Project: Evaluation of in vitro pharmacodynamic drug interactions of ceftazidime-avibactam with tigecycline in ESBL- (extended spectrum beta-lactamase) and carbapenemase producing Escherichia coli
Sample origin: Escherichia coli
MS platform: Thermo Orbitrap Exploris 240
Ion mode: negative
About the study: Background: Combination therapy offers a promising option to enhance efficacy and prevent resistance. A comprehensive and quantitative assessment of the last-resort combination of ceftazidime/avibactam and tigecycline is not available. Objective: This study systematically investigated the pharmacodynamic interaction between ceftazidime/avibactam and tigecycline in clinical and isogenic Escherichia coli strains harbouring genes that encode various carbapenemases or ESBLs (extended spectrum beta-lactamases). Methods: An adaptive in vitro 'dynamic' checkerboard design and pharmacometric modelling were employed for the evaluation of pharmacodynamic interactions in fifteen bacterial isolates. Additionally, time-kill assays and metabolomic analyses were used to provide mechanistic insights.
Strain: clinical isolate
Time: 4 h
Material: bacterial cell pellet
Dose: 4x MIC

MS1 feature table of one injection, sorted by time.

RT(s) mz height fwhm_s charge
600 134.8651 1.7e5 101 -
601 130.9924 1.4e5 7 -
601 284.1368 9.6e4 6 1
601 134.8664 9.5e4 103 -
601 140.9942 7.5e4 9 -
601 61.0182 2.0e6 9 -
601 83.0252 4.1e5 5 -
601 73.0296 4.0e5 2 -
601 132.8681 3.1e5 21 -
602 142.0205 6.2e5 15 -
602 136.8635 8.5e4 38 -
603 61.0182 1.9e6 5 -
605 203.0234 1.0e5 101 -
605 242.0858 1.1e5 64 -
605 232.9250 1.0e5 101 -
606 83.0252 4.1e5 14 -
606 89.0246 3.5e5 6 -
606 132.8681 2.9e5 15 -
608 89.0246 3.4e5 3 -
608 154.0625 9.9e4 15 -
609 160.0826 1.8e6 25 -
609 190.0459 7.6e5 9 1
609 77.0286 5.2e5 4 -
609 251.0776 1.2e5 5 1
609 278.0009 1.0e5 31 -
609 107.0393 9.9e4 7 -
610 239.0744 9.4e5 6 -
610 245.0603 4.1e5 21 -
610 291.1144 1.9e5 8 -
610 272.0490 1.0e5 10 -
610 61.0182 2.0e6 4 -
610 89.0246 3.3e5 4 -
610 282.0080 1.1e5 6 -
611 77.0286 5.2e5 3 -
611 73.0296 3.8e5 10 -
611 166.0013 1.7e5 11 -
611 354.0525 8.4e4 11 -
613 61.0182 1.9e6 4 -
615 259.1303 1.4e5 6 1
617 108.0427 1.1e6 3 -
617 321.0499 1.4e5 9 1
618 61.0182 1.9e6 4 -
618 89.0246 3.5e5 9 -
619 377.0926 9.3e4 68 -
620 141.0138 8.2e4 11 -
620 60.0197 9.1e4 6 -
621 61.0182 1.9e6 3 -
621 83.0252 3.1e5 3 -
623 179.0384 1.3e5 33 -
623 73.0296 4.0e5 13 -
625 136.8635 7.5e4 21 -
626 61.0182 1.8e6 4 -
626 89.0245 3.4e5 17 -
627 588.1006 1.5e5 8 1
628 132.8681 2.7e5 10 -
628 141.0138 7.5e4 15 -
629 61.0182 1.9e6 4 -
629 179.0385 1.3e5 12 -
630 256.1307 4.5e5 6 1
630 259.1303 1.5e5 6 1
630 131.0352 1.9e5 6 -
631 61.0182 2.0e6 6 -
631 155.0020 3.8e5 23 -
632 132.8681 2.5e5 8 -
633 83.0252 3.1e5 2 -
634 116.9727 1.1e5 12 -
635 61.0182 1.9e6 2 -
635 155.0020 3.9e5 6 -
637 132.8681 2.5e5 4 -
637 60.0195 7.8e4 4 -
639 245.1146 1.0e5 6 1
640 61.0182 2.0e6 6 -
640 73.0296 4.1e5 16 -
642 116.9727 1.0e5 32 -
642 61.0182 1.9e6 3 -
642 119.9472 1.2e5 47 -
643 83.0252 3.1e5 2 -
643 132.8681 2.3e5 8 -
645 179.0384 1.4e5 12 -
645 61.0182 2.0e6 7 -
646 155.0020 4.1e5 4 -
646 131.0352 2.3e5 3 -
646 91.0303 7.4e4 42 -
647 61.0183 1.8e6 2 -
648 330.0614 1.4e5 8 1
648 116.9288 3.5e5 4 -
648 83.0252 2.9e5 2 -
651 61.0182 1.9e6 6 -
652 83.0252 3.3e5 8 -
653 61.0182 1.9e6 2 -
653 179.0383 1.3e5 7 -
653 73.0296 3.8e5 6 -
655 83.0252 3.4e5 6 -
655 410.5643 4.6e5 6 2
657 73.0296 4.1e5 4 -
657 155.0020 4.1e5 11 -
658 245.1145 3.1e5 6 1
658 288.1204 2.2e5 7 1
660 61.0182 1.9e6 9 -
661 134.8951 4.3e5 3 -
661 131.0352 3.7e5 15 -
661 89.0245 3.3e5 27 -
661 249.0553 3.1e5 7 1
661 132.8681 2.6e5 22 -
662 61.0183 2.0e6 2 -
662 116.9287 4.4e5 11 -
663 61.0182 1.9e6 3 -
663 127.0015 3.5e5 27 -
664 73.0296 3.8e5 7 -
664 65.0146 2.1e5 21 -
665 278.0189 1.2e5 72 -
666 73.0296 3.8e5 3 -
666 83.0252 3.3e5 7 -
666 276.0234 3.0e5 94 -
667 155.0020 4.2e5 9 -
670 73.0296 3.9e5 4 -
670 83.0252 3.2e5 3 -
671 208.9349 1.5e5 72 -
672 272.8835 1.5e5 28 -
672 235.9539 8.3e4 7 -
672 432.0442 7.6e4 14 -
672 134.8949 8.8e5 10 -
673 306.0020 1.2e5 4 -
674 83.0252 3.4e5 9 1
674 131.0352 3.0e5 23 -
674 410.0624 1.3e5 12 1
674 679.1064 9.4e4 4 -
674 350.0410 8.3e4 13 -
675 254.0785 8.2e4 6 -
675 328.0589 1.4e6 10 1
675 307.0747 5.5e5 6 -
675 155.0020 4.9e5 9 1
675 73.0296 4.3e5 4 -
675 675.1215 2.0e5 6 1
675 179.0384 1.8e5 22 -
675 325.9914 1.3e5 5 -
675 651.1170 1.1e5 6 1
676 613.1604 5.7e5 5 1
676 272.0891 5.3e5 6 1
676 288.0664 2.1e5 5 1
676 657.1246 1.6e5 9 1
676 76.5199 1.4e5 6 -
676 406.0026 8.8e5 5 1
676 653.1396 7.1e5 5 1
676 635.1424 4.8e5 6 1
676 344.0330 4.3e5 10 1
676 428.0596 2.8e5 9 1
676 673.0990 9.2e4 8 -
677 332.1467 1.3e5 6 -
677 187.0250 1.3e5 5 -
677 347.0532 1.2e5 7 -
677 697.1033 8.7e4 7 -
677 366.0150 8.0e4 11 -
678 245.1145 1.7e6 6 1
678 309.1097 1.2e5 5 1
678 444.0335 9.5e4 9 -
679 61.0183 2.1e6 2 1
679 664.1180 8.6e4 6 -
680 116.9287 5.1e5 15 -
680 125.9006 7.4e4 228 -
680 171.8746 2.1e5 6 -
680 106.0412 1.8e5 2 -
680 272.8834 1.4e5 5 -
681 167.8778 8.7e5 6 -
681 169.8775 7.3e5 5 -
681 160.9117 3.2e5 4 -
681 158.9120 2.7e5 5 -
681 169.8749 2.3e5 6 -
681 146.9662 8.4e5 6 -
682 123.9023 1.8e5 226 -
682 208.9349 1.4e5 6 -
683 61.0182 2.1e6 3 -
685 134.8949 1.6e6 4 -
685 61.0182 2.2e6 5 -
685 73.0296 4.6e5 26 -
685 133.0523 1.7e5 2 -
686 155.0020 5.2e5 22 -
686 744.1051 2.7e5 7 1
686 179.0384 1.5e5 14 -
686 159.9395 8.2e4 11 -
686 662.6036 5.8e5 4 1
686 73.5677 4.2e5 5 -
686 406.0026 3.3e5 5 1
686 73.5672 9.2e4 7 -
686 760.0789 8.5e4 7 1
686 684.0839 8.5e4 6 1
687 158.9394 5.2e5 35 1
687 306.0406 3.2e5 6 1
687 309.0402 1.8e5 4 -
687 145.0509 1.0e5 12 -
687 601.0785 8.3e4 5 2
688 89.0245 3.6e5 49 -
688 698.0781 9.4e4 7 1
688 128.0355 5.5e5 3 -
688 217.0832 1.4e5 6 -
688 151.0587 9.2e4 4 -
688 836.1539 7.8e4 5 1
689 809.1550 2.0e5 6 1
689 735.1102 1.9e5 5 2
689 808.1183 1.8e5 7 1
